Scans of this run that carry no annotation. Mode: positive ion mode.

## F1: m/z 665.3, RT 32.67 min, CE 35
#M/Z	rel. int.
647.9	6.59
646.9	12.99
629.2	10.38
473.2	97.80
472.4	20.15
471.3	5.20
455.2	100.00
454.5	34.33
437.4	43.58
435.5	6.13
293.3	51.42
283.4	7.76

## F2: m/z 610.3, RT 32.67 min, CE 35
#M/Z	rel. int.
578.4	10.21
577.3	18.93
450.3	5.50
449.3	27.29
448.3	100.00
437.2	4.11
436.2	16.64
398.3	22.24
397.2	89.26
368.2	8.67
366.3	4.50
365.2	12.12
236.3	8.54
195.2	15.69

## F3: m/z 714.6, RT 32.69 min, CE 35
#M/Z	rel. int.
696.4	100.00
534.4	16.94

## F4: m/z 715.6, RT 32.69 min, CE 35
#M/Z	rel. int.
697.4	37.11
696.4	100.00
535.5	5.42
534.4	15.12

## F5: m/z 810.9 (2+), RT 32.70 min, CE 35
#M/Z	rel. int.
1222.7	4.60
1221.6	8.97
1166.6	4.62
1165.6	11.43
1164.6	16.10
1066.5	4.62
1065.5	7.58
793.1	7.41
789.1	6.46
788.1	17.16
737.6	16.85
736.6	100.00
728.1	6.30
722.6	14.12
680.6	33.18
679.9	38.43
666.9	4.66
666.2	14.65

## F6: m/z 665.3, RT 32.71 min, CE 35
#M/Z	rel. int.
647.5	4.10
646.8	6.40
629.3	6.80
628.6	4.64
473.2	68.70
472.4	17.88
455.3	100.00
454.5	17.31
437.4	38.94
436.6	6.19
311.1	6.85
293.2	41.58
283.1	6.54
275.5	5.15

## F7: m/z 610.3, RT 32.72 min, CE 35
#M/Z	rel. int.
578.4	6.59
577.3	19.86
449.3	27.20
448.3	90.97
436.2	14.28
398.3	22.16
397.2	100.00
368.2	11.34
366.2	5.18
365.2	14.61
236.3	6.19
195.2	12.89

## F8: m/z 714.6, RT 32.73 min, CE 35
#M/Z	rel. int.
696.4	100.00
534.4	18.01

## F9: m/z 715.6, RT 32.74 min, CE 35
#M/Z	rel. int.
697.5	32.32
696.4	100.00
552.1	4.32
535.5	4.66
534.4	16.20

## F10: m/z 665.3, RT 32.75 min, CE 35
#M/Z	rel. int.
647.3	12.50
646.4	5.53
629.4	8.08
475.1	6.10
473.2	95.51
472.6	24.44
455.3	100.00
454.6	41.65
437.3	48.63
436.7	4.88
293.1	72.90
283.3	23.25
275.3	6.41

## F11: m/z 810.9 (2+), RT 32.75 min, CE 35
#M/Z	rel. int.
1223.6	4.31
1222.6	10.75
1221.6	13.02
1166.6	6.76
1165.7	14.47
1164.6	32.50
1066.7	5.95
1065.5	17.11
995.6	4.62
994.4	9.54
794.1	4.78
793.4	15.27
788.6	12.15
787.9	16.02
737.2	100.00
736.4	71.88
727.7	11.94
723.1	10.61
722.4	13.98
681.0	17.83
680.1	96.92
666.6	18.01
665.9	19.45
308.3	4.75

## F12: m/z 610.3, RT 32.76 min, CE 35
#M/Z	rel. int.
592.4	4.27
578.4	7.29
577.3	23.93
449.3	20.47
448.3	91.11
436.3	14.83
398.3	23.78
397.2	100.00
368.3	7.79
366.2	4.61
365.3	11.58
236.2	6.01
195.1	14.72
174.1	4.35

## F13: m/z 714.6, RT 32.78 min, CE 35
#M/Z	rel. int.
696.4	100.00
534.4	14.78

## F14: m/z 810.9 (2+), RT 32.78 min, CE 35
#M/Z	rel. int.
1222.6	7.59
1221.6	15.01
1166.6	5.05
1165.6	12.50
1164.6	32.64
1066.6	5.93
1065.6	11.07
994.4	5.45
794.1	5.69
792.8	5.57
789.1	4.65
788.2	33.33
737.9	8.73
737.1	100.00
736.4	84.33
727.8	6.49
723.4	4.45
722.6	19.51
681.4	7.22
680.6	47.90
679.8	61.23
666.1	30.05
538.3	5.30
456.3	4.55
308.3	5.47

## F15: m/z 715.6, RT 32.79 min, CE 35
#M/Z	rel. int.
697.4	36.18
696.3	100.00
552.2	4.71
535.5	5.23
534.4	17.66

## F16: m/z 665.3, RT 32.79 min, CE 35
#M/Z	rel. int.
647.1	9.78
629.2	7.31
473.0	77.15
455.1	100.00
437.3	32.98
419.4	5.26
293.3	45.29
283.2	9.40
275.3	4.46

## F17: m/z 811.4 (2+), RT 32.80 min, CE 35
#M/Z	rel. int.
1221.5	6.13
1165.6	9.22
1164.6	13.65
1065.5	7.89
994.5	4.15
793.1	5.11
789.2	4.16
788.2	15.82
737.7	13.95
736.7	100.00
722.6	12.94
681.4	4.25
680.6	27.88
679.8	30.27
666.1	15.71

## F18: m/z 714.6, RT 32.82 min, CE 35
#M/Z	rel. int.
696.4	100.00
534.5	14.99

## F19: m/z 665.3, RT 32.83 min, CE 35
#M/Z	rel. int.
646.7	5.31
629.4	7.68
473.3	81.35
472.5	17.54
455.3	100.00
454.5	22.41
437.3	33.30
436.7	4.60
293.3	46.66
283.3	13.79
275.3	5.53

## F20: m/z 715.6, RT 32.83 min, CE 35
#M/Z	rel. int.
697.4	35.38
696.4	100.00
535.5	4.99
534.4	15.97

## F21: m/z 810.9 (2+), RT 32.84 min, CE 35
#M/Z	rel. int.
1222.6	5.48
1221.6	8.73
1165.6	10.16
1164.6	17.61
1066.6	4.41
1065.6	6.81
994.6	4.28
794.1	4.24
793.2	9.09
789.1	4.86
788.2	11.91
738.1	4.02
737.5	11.79
736.7	100.00
727.7	7.89
722.6	16.41
681.1	11.78
680.5	25.05
679.9	31.08
666.6	11.66
665.9	7.82

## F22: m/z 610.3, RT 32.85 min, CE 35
#M/Z	rel. int.
578.3	8.01
577.3	24.90
450.3	4.09
449.3	27.20
448.2	100.00
436.2	14.54
398.3	26.46
397.3	88.48
396.6	8.40
368.2	9.01
366.3	4.53
365.3	11.93
236.2	8.95
195.2	14.15

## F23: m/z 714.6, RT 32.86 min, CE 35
#M/Z	rel. int.
696.4	100.00
534.4	16.43

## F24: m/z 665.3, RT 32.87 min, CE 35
#M/Z	rel. int.
647.0	11.02
629.3	7.15
473.1	91.65
455.3	100.00
454.7	10.66
437.3	49.68
311.3	4.00
293.3	43.38
283.3	12.65
275.4	5.69

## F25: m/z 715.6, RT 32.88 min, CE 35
#M/Z	rel. int.
697.4	33.79
696.4	100.00
534.4	15.21

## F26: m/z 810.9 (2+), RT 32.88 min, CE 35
#M/Z	rel. int.
1222.6	9.10
1221.5	11.35
1166.7	5.93
1165.6	16.16
1164.6	31.05
1066.6	4.46
1065.5	13.20
995.5	4.63
994.5	6.57
794.1	7.02
793.3	6.18
788.2	28.44
738.0	8.86
737.1	91.89
736.4	100.00
728.5	4.21
727.9	4.72
723.4	4.83
722.7	21.86
681.1	17.16
680.1	86.87
666.5	16.80
665.9	12.62
308.2	4.75

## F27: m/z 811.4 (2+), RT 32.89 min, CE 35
#M/Z	rel. int.
1222.6	5.66
1221.6	7.54
1165.6	10.71
1164.5	14.34
1066.6	5.07
1065.4	9.20
994.5	4.26
794.1	5.15
793.3	7.50
788.3	17.49
738.2	6.81
737.6	14.11
736.7	100.00
727.7	7.33
722.6	19.25
681.6	4.14
680.6	37.04
679.9	31.96
666.6	10.42
665.9	7.52

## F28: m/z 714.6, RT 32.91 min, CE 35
#M/Z	rel. int.
696.4	100.00
534.4	15.45

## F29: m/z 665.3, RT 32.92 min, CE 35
#M/Z	rel. int.
647.4	8.80
646.7	4.83
629.3	8.36
473.0	85.94
455.3	100.00
454.6	12.01
437.2	46.44
293.3	61.28
283.3	15.37
275.4	7.39

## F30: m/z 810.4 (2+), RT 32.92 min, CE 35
#M/Z	rel. int.
1222.6	6.62
1221.6	7.00
1166.7	4.27
1165.6	10.56
1164.6	18.14
1066.6	4.44
1065.5	11.05
994.5	4.59
793.6	7.84
789.1	4.93
788.1	15.36
737.6	19.47
736.6	100.00
727.7	6.84
722.6	16.50
681.3	10.60
680.1	56.59
666.1	15.47

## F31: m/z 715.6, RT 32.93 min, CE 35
#M/Z	rel. int.
697.5	32.76
696.4	100.00
535.5	4.30
534.4	16.80

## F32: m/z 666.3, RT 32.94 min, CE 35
#M/Z	rel. int.
647.4	4.18
474.1	15.81
473.1	100.00
456.2	22.46
455.1	78.22
438.3	9.22
437.3	28.22
311.3	5.16
294.3	4.49
293.4	34.84
283.2	7.86

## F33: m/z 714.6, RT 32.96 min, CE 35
#M/Z	rel. int.
696.4	100.00
534.4	15.78

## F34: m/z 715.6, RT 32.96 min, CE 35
#M/Z	rel. int.
697.4	36.13
696.4	100.00
552.2	4.41
535.5	4.14
534.5	15.62

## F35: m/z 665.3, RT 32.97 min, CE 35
#M/Z	rel. int.
647.3	6.37
646.7	6.59
629.2	7.96
473.1	84.13
472.4	11.16
455.3	100.00
454.2	7.48
437.3	46.85
293.3	42.58
283.4	8.46
275.3	6.15

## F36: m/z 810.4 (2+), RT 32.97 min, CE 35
#M/Z	rel. int.
1222.6	11.19
1221.6	11.77
1166.6	4.56
1165.6	19.54
1164.6	32.06
1066.6	7.51
1065.5	11.17
994.4	8.06
794.1	6.57
793.3	9.88
788.6	17.11
787.9	13.02
738.0	7.66
737.1	78.32
736.4	100.00
727.7	6.43
723.5	4.79
722.7	28.34
681.1	19.30
680.1	93.60
667.0	4.06
666.2	28.39
657.5	4.19
308.3	5.29

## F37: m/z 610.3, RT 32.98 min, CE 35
#M/Z	rel. int.
578.5	9.66
577.3	24.66
450.3	4.19
449.3	30.13
448.2	100.00
436.2	13.75
398.2	27.15
397.2	98.05
368.2	9.99
365.4	13.27
236.2	6.01
195.1	15.31

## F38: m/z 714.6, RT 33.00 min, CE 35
#M/Z	rel. int.
696.4	100.00
573.4	4.19
534.4	16.21

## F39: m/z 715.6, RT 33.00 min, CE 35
#M/Z	rel. int.
697.4	34.13
696.4	100.00
535.4	4.28
534.4	14.47

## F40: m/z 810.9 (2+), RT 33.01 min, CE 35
#M/Z	rel. int.
1222.6	14.88
1221.6	11.16
1166.6	5.15
1165.5	15.32
1164.6	27.42
1066.5	6.73
1065.6	11.00
994.5	7.24
794.7	4.79
793.6	7.70
792.8	4.19
788.2	23.50
780.4	4.41
737.2	85.69
736.4	100.00
727.6	10.84
723.7	7.02
722.7	21.12
681.4	5.60
680.6	52.25
679.8	53.27
671.7	4.09
667.2	6.01
666.1	29.57

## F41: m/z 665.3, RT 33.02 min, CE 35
#M/Z	rel. int.
647.0	13.67
645.6	4.23
629.2	4.65
556.7	4.12
473.1	98.83
455.3	100.00
454.7	22.28
453.2	8.39
437.4	60.16
419.1	5.65
354.9	4.06
311.3	5.89
293.3	51.71
285.3	5.87
283.2	11.16
277.3	4.68

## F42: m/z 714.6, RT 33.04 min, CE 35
#M/Z	rel. int.
696.4	100.00
534.4	19.19

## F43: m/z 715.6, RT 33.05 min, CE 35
#M/Z	rel. int.
697.4	31.59
696.4	100.00
552.1	4.24
534.4	15.62

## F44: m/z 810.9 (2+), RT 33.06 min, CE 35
#M/Z	rel. int.
1222.6	7.01
1221.7	10.64
1165.6	13.99
1164.6	18.77
1066.5	5.39
1065.5	9.31
994.5	6.07
794.2	4.13
793.2	7.99
789.2	4.17
788.2	15.59
737.5	25.02
736.6	100.00
727.8	5.67
722.6	17.24
681.0	16.43
680.1	65.92
666.2	21.00

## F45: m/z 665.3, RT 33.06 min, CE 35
#M/Z	rel. int.
647.2	9.53
630.5	4.33
473.2	72.12
472.6	19.17
455.2	100.00
437.3	43.24
419.4	4.89
311.1	7.34
293.3	42.68
283.3	13.23

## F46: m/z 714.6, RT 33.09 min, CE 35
#M/Z	rel. int.
696.4	100.00
534.5	16.38

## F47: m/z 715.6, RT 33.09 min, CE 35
#M/Z	rel. int.
697.4	34.94
696.4	100.00
535.5	4.85
534.4	16.88

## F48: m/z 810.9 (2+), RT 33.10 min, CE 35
#M/Z	rel. int.
1222.5	5.01
1221.5	10.60
1166.7	4.16
1165.7	11.65
1164.6	18.71
1066.6	5.34
1065.5	10.62
794.0	4.51
793.2	6.93
788.2	18.25
738.1	5.26
737.4	21.13
736.6	100.00
727.9	8.37
723.6	4.28
722.7	11.79
681.1	11.86
680.1	72.07
667.2	6.20
666.1	16.47

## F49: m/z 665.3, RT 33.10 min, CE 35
#M/Z	rel. int.
646.8	11.41
629.3	8.15
473.1	84.52
471.5	4.21
455.1	100.00
437.3	37.08
419.4	4.65
293.3	43.14
283.2	13.29
275.4	4.38

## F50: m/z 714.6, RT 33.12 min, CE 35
#M/Z	rel. int.
696.4	100.00
534.4	14.79

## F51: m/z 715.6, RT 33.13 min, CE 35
#M/Z	rel. int.
697.4	37.38
696.4	100.00
552.2	4.11
535.4	4.40
534.4	15.86

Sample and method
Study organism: Solanum melongena
Mass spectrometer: LTQ-FT (Thermo Fisher Scientific)
This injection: organism: Solanum melongena; cultivar: Senryounigou; tissue: peel of fruit
Dataset: Comparison of metabolites among eggplant fruit tissues
